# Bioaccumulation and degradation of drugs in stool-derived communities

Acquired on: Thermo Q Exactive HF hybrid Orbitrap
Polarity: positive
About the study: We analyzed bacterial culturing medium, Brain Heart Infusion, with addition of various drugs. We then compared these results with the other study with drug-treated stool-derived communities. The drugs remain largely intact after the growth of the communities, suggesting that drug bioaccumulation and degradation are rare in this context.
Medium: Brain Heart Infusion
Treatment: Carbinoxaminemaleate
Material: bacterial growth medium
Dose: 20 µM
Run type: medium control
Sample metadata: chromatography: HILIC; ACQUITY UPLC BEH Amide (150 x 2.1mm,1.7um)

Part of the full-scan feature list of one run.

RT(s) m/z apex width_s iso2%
46 169.0761 4.2e6 4 -
46 227.1543 3.7e6 6 -
46 158.0813 2.1e6 5 -
46 72.0813 1.8e6 13 -
46 317.0302 1.2e6 5 -
46 200.9957 1.1e6 13 -
46 184.0968 5.6e5 6 -
46 109.0763 5.1e5 4 -
46 227.9954 3.7e5 2 -
47 205.1700 3.9e6 5 -
47 184.9856 3.8e6 16 -
47 176.0918 2.7e6 2 -
47 328.9153 1.8e6 8 -
47 139.9879 1.3e6 15 -
47 180.1019 9.0e5 5 -
47 89.5072 8.4e5 16 -
47 261.1447 7.9e5 8 -
47 141.0740 6.7e5 7 -
47 269.1133 5.6e5 3 -
47 376.0592 4.6e5 3 -
47 119.0898 3.4e5 6 -
47 70.0656 7.8e5 10 -
47 224.0116 7.5e5 13 -
47 235.1078 5.3e5 6 -
47 280.1810 4.2e5 4 -
47 319.1401 3.4e5 4 -
48 138.9953 3.1e6 15 -
48 130.0864 2.1e6 5 -
48 257.1497 2.0e6 5 -
48 321.0692 1.6e6 4 -
48 287.8889 1.2e6 6 -
48 280.0429 1.1e6 4 -
48 358.0567 8.0e5 4 -
48 234.1336 7.1e5 3 -
48 284.1968 6.1e5 5 -
48 327.1549 5.7e5 4 -
48 246.1336 5.2e5 4 -
48 123.0967 4.2e5 3 -
48 236.0529 3.9e5 4 -
48 455.2866 3.7e5 5 -
48 98.5124 3.4e6 17 -
48 168.1132 1.9e6 3 -
48 197.0921 1.8e6 3 -
48 245.1497 1.6e6 7 -
48 97.9691 1.5e6 12 -
48 271.1652 1.4e6 6 -
48 441.2709 1.3e6 5 -
48 192.0689 1.1e6 6 -
48 336.1896 1.1e6 5 -
48 255.1339 9.7e5 6 -
48 210.1125 9.6e5 5 -
48 493.2660 9.5e5 4 -
48 425.9722 8.0e5 6 -
48 238.1074 7.8e5 5 -
48 396.2131 4.7e5 4 -
48 253.1179 4.2e5 4 -
48 105.0702 3.9e5 4 -
48 178.0863 3.7e5 3 -
48 268.1290 3.5e5 2 -
48 344.2181 2.4e6 11 -
48 110.0651 2.4e6 3 -
48 437.1165 1.5e6 4 -
48 423.1032 1.1e6 4 -
48 129.0660 7.2e5 4 -
48 194.1037 6.3e5 4 -
48 109.0226 5.4e5 5 -
48 230.1024 4.7e5 3 -
48 214.1268 4.3e5 4 -
48 158.1541 3.9e5 5 -
48 252.1344 3.9e5 6 -
48 144.0656 3.7e5 5 -
49 180.9898 1.8e6 15 -
49 211.1265 9.0e5 6 -
49 100.1124 4.2e5 5 -
49 328.1770 7.3e5 4 -
49 130.1592 5.8e5 9 -
49 187.1078 5.2e5 3 -
49 183.9889 2.0e6 10 -
49 266.1652 1.5e6 3 -
49 353.0476 1.4e6 4 -
49 292.5306 1.0e6 3 -
49 113.0347 1.0e6 4 -
49 73.5307 9.9e5 8 -
49 181.9883 8.9e5 6 -
49 200.0842 7.5e5 6 -
49 150.0583 6.3e5 14 -
49 305.1414 6.2e5 5 -
49 125.0904 5.4e5 5 -
50 73.2811 4.2e6 8 -
50 293.1035 4.0e6 8 -
50 73.0313 3.1e6 2 -
50 292.5222 3.0e6 3 -
50 289.7396 2.8e6 2 -
50 293.1072 2.8e6 8 -
50 113.9639 2.6e6 24 -
50 299.0327 2.5e6 4 -
50 340.0593 1.3e6 4 -
50 246.0682 1.2e6 8 -
50 152.0707 9.9e5 14 -
50 355.0450 9.6e5 8 -
50 333.1961 8.9e5 4 -
50 289.7305 8.9e5 3 -
50 294.5341 8.0e5 8 -
50 73.5319 7.6e5 9 -
50 88.0761 7.6e5 10 -
50 140.9958 7.1e5 8 -
50 192.0768 6.6e5 4 -
50 73.0298 6.3e5 8 -
50 294.0538 6.2e5 4 -
50 335.0324 6.0e5 6 -
50 186.0954 5.8e5 4 -
50 367.1571 5.7e5 3 -
50 255.1702 5.6e5 5 -
50 166.1459 3.7e5 4 -
50 280.0376 1.1e6 5 -
50 110.5220 8.2e5 9 -
50 290.1183 6.7e5 7 -
50 95.0607 5.9e5 8 -
50 149.0234 5.5e5 8 -
51 466.1400 1.1e6 6 -
51 292.0402 7.8e5 5 -
51 197.1108 2.7e6 6 -
51 159.9692 2.7e6 14 -
51 285.0167 2.0e6 5 -
51 116.1436 1.8e6 17 -
51 480.1545 1.4e6 3 -
51 509.1808 1.4e6 4 -
51 326.0432 1.4e6 4 -
51 172.0968 1.3e6 8 -
51 266.0903 1.3e6 5 -
51 177.1386 1.2e6 10 -
51 166.0660 6.4e5 3 -
51 477.2433 1.5e6 3 -
51 398.0216 1.4e6 5 -
51 268.1653 1.2e6 7 -
51 291.1666 1.0e6 5 -
51 283.1083 7.5e5 11 -
51 284.1008 6.0e5 6 -
52 136.0618 4.2e6 6 -
52 115.0868 1.3e6 3 -
52 74.5233 8.3e5 6 -
52 74.5245 7.3e5 5 -
52 254.1502 6.3e5 8 -
52 99.0556 2.6e6 4 -
52 252.1493 1.5e6 7 -
52 455.2609 1.1e6 2 -
52 245.0953 1.0e6 2 -
52 127.0503 9.6e5 5 -
52 141.1023 9.6e5 5 -
52 139.0866 5.5e5 2 -
53 209.1284 7.5e5 6 -
53 223.1805 7.5e5 6 -
53 481.1384 6.4e5 4 -
53 113.1075 5.3e5 2 -
53 323.0800 1.9e6 7 -
53 170.0812 1.7e6 6 -
53 328.0588 1.6e6 6 -
53 524.1799 1.5e6 3 -
53 470.2609 1.3e6 4 -
53 233.1034 8.2e5 6 -
53 279.1336 5.1e5 2 -
53 183.0951 2.8e6 6 -
53 114.0552 2.7e6 6 -
53 292.1483 2.1e6 8 -
53 203.0504 9.5e5 4 -
53 168.0806 7.2e5 4 -
53 181.9882 7.0e5 7 -
53 109.0226 6.8e5 3 -
54 256.1571 6.5e5 5 -
54 291.0373 4.6e6 7 -
54 291.2131 4.0e6 4 -
54 147.0651 2.9e6 8 -
54 294.1341 1.3e6 6 -
54 244.1373 1.0e6 5 -
54 491.2590 7.2e5 6 -
54 274.1186 7.2e5 5 -
54 89.0601 6.7e5 8 -
55 73.0314 2.9e6 3 -
55 292.1537 6.3e5 3 -
55 469.2770 5.6e5 5 -
55 293.1426 3.1e6 5 -
55 338.0801 2.7e6 5 -
55 146.5683 1.5e6 8 -
55 379.1063 1.1e6 5 -
55 204.0479 7.1e5 8 -
55 270.0948 6.4e5 10 -
55 166.0660 5.3e5 3 -
55 131.0816 1.7e6 6 -
55 238.1337 1.4e6 8 -
55 201.9910 1.1e6 5 -
55 245.0920 1.0e6 3 -
55 538.1964 7.6e5 4 -
55 262.1303 7.1e5 2 -
55 266.0511 6.9e5 2 -
55 160.9645 3.4e5 3 -
56 282.1197 2.3e6 4 -
56 105.0702 9.3e5 6 -
56 230.1396 5.8e5 4 -
56 168.0656 4.3e5 6 -
56 342.0748 8.5e5 5 -
